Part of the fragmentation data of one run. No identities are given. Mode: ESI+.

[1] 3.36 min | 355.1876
103.0552:12 105.0714:8 120.0806:12 124.0759:8 131.0486:10 146.0605:43 149.0609:11 151.0721:8 152.0726:19 160.0753:11 166.0869:8 181.0468:10 194.0795:27 205.0988:26 335.2331:10 352.6769:8 353.1548:31 353.1920:100

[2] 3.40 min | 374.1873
89.0606:5 163.0276:6 181.0391:4 189.0427:4 189.0783:4 207.0540:9 233.0697:5 233.1053:4 251.0796:9 263.0800:7 277.0957:7 307.1052:6 330.1634:7 347.0393:23 352.1757:20 352.6768:6 362.0625:4 374.1883:100

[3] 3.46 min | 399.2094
89.0603:16 133.0863:10 207.0541:18 233.0690:11 251.0796:16 261.1308:11 305.1559:17 317.1567:12 349.1820:23 361.1820:18 374.1884:20 374.6899:23 393.2080:26 396.2012:65 396.7037:100 397.2053:29 397.7053:9 399.2097:66

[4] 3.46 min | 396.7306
89.0610:49 133.0858:56 163.0277:22 207.0535:45 233.0700:30 251.0804:37 263.0796:28 271.1198:99 272.1252:37 277.0946:31 305.1566:28 349.1807:42 352.1745:27 361.1829:34 374.1873:100 374.6906:32 393.2099:56 395.2033:28

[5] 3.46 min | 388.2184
89.0602:100 101.0607:32 133.0867:64 145.0865:26 148.0617:36 177.1126:29 193.0645:28 208.1696:17 217.1019:25 220.1176:16 245.0693:32 261.1297:30 263.0779:31 305.1562:50 317.1551:32 318.1575:48 349.1841:45 361.1830:47

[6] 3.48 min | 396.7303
89.0609:21 133.0862:16 207.0536:15 211.0936:100 212.1026:10 229.0921:28 245.0697:19 247.1002:21 251.0811:12 263.0805:23 271.1188:41 272.1259:17 349.1807:11 361.1806:14 374.1891:31 383.1636:13 393.2076:15 395.2017:25

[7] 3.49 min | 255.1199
135.0803:13 151.1193:11 152.1301:17 164.0961:13 167.1177:45 177.0697:16 179.1560:11 181.1325:16 199.1327:15 205.1020:19 207.1860:37 209.1647:11 227.0605:13 235.1806:100 236.1842:25 245.0700:27 249.0905:15 253.1905:39

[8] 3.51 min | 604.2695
227.0589:9 245.0694:29 246.0727:3 263.0798:53 264.0832:5 281.0904:3 415.1631:100 416.1664:19 417.1676:4 433.1736:5

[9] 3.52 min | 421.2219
89.0607:14 133.0859:9 180.1017:17 207.0542:10 233.0753:36 251.0832:18 305.1560:12 349.1826:17 361.1821:14 383.1635:25 393.2086:21 396.2014:20 396.7029:10 405.2082:15 418.2130:100 418.7155:73 419.2163:30 421.2227:65

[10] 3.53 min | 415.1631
89.0603:5 133.0860:4 171.0323:4 189.0434:6 207.0540:4 209.0488:8 227.0589:38 228.0619:4 245.0693:100 246.0729:11 263.0795:98 264.0829:11 281.0910:6 396.2020:3 413.2574:2 415.1633:7

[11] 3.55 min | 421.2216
89.0604:26 133.0853:24 167.0697:18 173.0603:25 180.1021:24 205.0874:26 217.0863:19 233.0752:20 251.0833:16 263.0802:17 349.1817:18 393.2095:17 396.2000:14 405.2082:19 418.2131:62 418.7155:56 419.2159:33 421.2235:100

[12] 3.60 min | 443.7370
89.0602:53 107.0494:44 133.0864:42 152.0713:23 180.1015:74 206.1177:42 261.1296:23 303.1699:22 305.1562:23 317.1511:40 349.1815:31 361.1830:26 393.2083:51 405.2079:38 437.2319:35 440.7275:81 441.2353:62 443.7371:100

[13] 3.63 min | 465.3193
89.0605:13 125.0962:10 133.0866:13 267.1744:10 285.1837:22 303.1947:22 305.1561:13 349.1830:19 361.1819:10 393.2085:22 405.2074:15 437.2344:20 440.2262:13 449.2336:18 462.2393:100 462.7419:69 463.2425:23 465.3199:38

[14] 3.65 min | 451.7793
89.0605:61 133.0856:60 149.0593:32 180.1021:53 230.0685:22 233.0786:42 239.0607:26 257.0696:51 267.1566:31 275.0796:41 276.1116:29 285.0637:27 330.1557:100 331.1596:25 393.2068:23 448.7291:36 449.2303:92 450.2327:30

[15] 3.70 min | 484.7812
89.0601:88 105.0336:23 133.0864:100 149.0599:41 156.0767:36 177.1122:34 180.1019:45 181.0489:91 230.0707:39 233.0773:49 267.0532:24 285.0634:38 349.1822:29 393.2093:29 437.2334:38 449.2345:25 462.2362:28 481.2600:33

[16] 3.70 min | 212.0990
77.0397:7 95.0497:9 105.0342:100 106.0376:11 149.0597:51 150.0630:7

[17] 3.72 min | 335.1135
105.0339:94 106.0375:7 145.0173:11 149.0594:20 160.9910:14 163.0277:23 179.0013:29 181.0380:15 197.0117:47 207.0534:16 215.0221:60 225.0636:9 230.0696:100 249.0428:9 267.0529:40 268.0563:5 285.0637:51 286.0665:6

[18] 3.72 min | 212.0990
77.0397:7 95.0496:9 105.0341:100 106.0374:10 149.0596:50 150.0627:6

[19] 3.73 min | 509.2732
89.0602:7 133.0858:7 233.0762:4 305.1557:4 349.1812:5 361.1792:3 393.2087:7 405.2072:4 437.2348:9 449.2342:5 481.2593:6 484.2534:4 493.2577:6 506.2649:44 506.7665:29 507.2675:14 507.7680:3 509.2739:100

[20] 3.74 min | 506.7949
89.0604:98 133.0856:100 177.1122:30 197.0117:16 215.0221:21 233.0775:17 267.0537:29 285.0634:36 295.0479:28 313.0579:25 349.1832:29 393.2089:40 405.2070:17 437.2317:42 449.2351:25 481.2604:30 484.2518:20 493.2607:25

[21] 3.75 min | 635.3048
343.1644:100 344.1678:24 345.1701:3 466.2305:4 467.2386:5 510.2224:5 511.2285:5 633.3375:4 635.3049:23

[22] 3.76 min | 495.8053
89.0611:11 133.0869:10 151.0389:100 153.0540:13 180.1013:22 185.0813:29 267.1149:10 283.0856:22 283.1471:11 289.1409:11 301.0952:98 302.0979:15 319.1068:25 343.1639:16 375.1196:10 492.7546:23 493.2595:30 494.2726:11

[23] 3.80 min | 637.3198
343.1642:43 344.1717:100 345.1748:23 346.1775:3 468.2477:2 469.2552:19 470.2593:7 512.2365:14 513.2407:5 633.8384:2 634.3434:7 634.8455:4 637.3204:43

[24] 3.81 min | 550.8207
89.0605:68 133.0860:100 144.0773:13 177.1120:38 180.1009:16 305.1559:18 337.1027:24 338.1058:19 349.1822:25 393.2077:27 423.1897:16 437.2337:37 449.2319:16 481.2607:36 493.2605:22 525.2859:27 537.2855:20 549.2800:14

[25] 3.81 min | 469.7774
89.0604:3 133.0863:4 156.0763:4 168.0759:2 180.1016:4 182.0923:3 271.1430:4 285.1590:11 343.1634:16 344.1717:100 345.1751:23 346.1772:3 347.1700:8 429.0845:2 447.0948:8 467.2602:7 468.2481:13

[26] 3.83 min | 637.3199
343.1638:38 344.1716:100 345.1744:24 346.1758:2 447.0943:3 468.2462:2 469.2547:19 470.2577:8 512.2366:15 513.2407:5 633.8378:11 634.3425:38 634.8455:21 635.3478:10 637.3197:43

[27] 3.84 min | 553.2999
89.0605:16 133.0865:16 177.1125:6 180.1010:9 303.1352:5 337.1024:3 393.2090:3 429.1746:3 432.2108:3 437.2322:5 481.2589:6 525.2863:4 537.2866:4 550.2927:24 550.7927:15 551.2290:3 551.2986:13 553.2994:100

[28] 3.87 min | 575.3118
89.0606:6 133.0853:8 166.0884:2 177.1120:3 180.1011:7 277.1009:2 333.0611:3 337.1041:3 341.1477:3 365.1347:6 437.2347:4 481.2614:4 525.2859:3 537.2829:3 572.3040:18 572.8057:9 573.3049:8 575.3129:100

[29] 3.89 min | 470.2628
83.0869:2 110.0713:8 126.0917:5 156.0767:17 166.0860:13 180.1017:7 182.0919:6 272.1468:2 285.1581:6 303.1688:2 343.1650:2 344.1719:13 345.1794:100 346.1827:23 347.1837:3 467.2607:6 468.3027:9 470.2628:47

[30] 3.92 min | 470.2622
110.0708:5 126.0910:5 156.0765:9 166.0867:10 180.1007:6 285.1603:4 303.1682:2 344.1705:6 345.1794:100 346.1825:25 347.1865:3 467.2608:6 468.2617:4 468.3034:8 470.2625:48

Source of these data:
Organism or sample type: Homo sapiens
Mass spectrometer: impact
Study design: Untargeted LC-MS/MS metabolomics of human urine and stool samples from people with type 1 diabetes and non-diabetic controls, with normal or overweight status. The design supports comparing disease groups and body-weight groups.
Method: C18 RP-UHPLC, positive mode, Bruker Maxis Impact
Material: Stool
Study: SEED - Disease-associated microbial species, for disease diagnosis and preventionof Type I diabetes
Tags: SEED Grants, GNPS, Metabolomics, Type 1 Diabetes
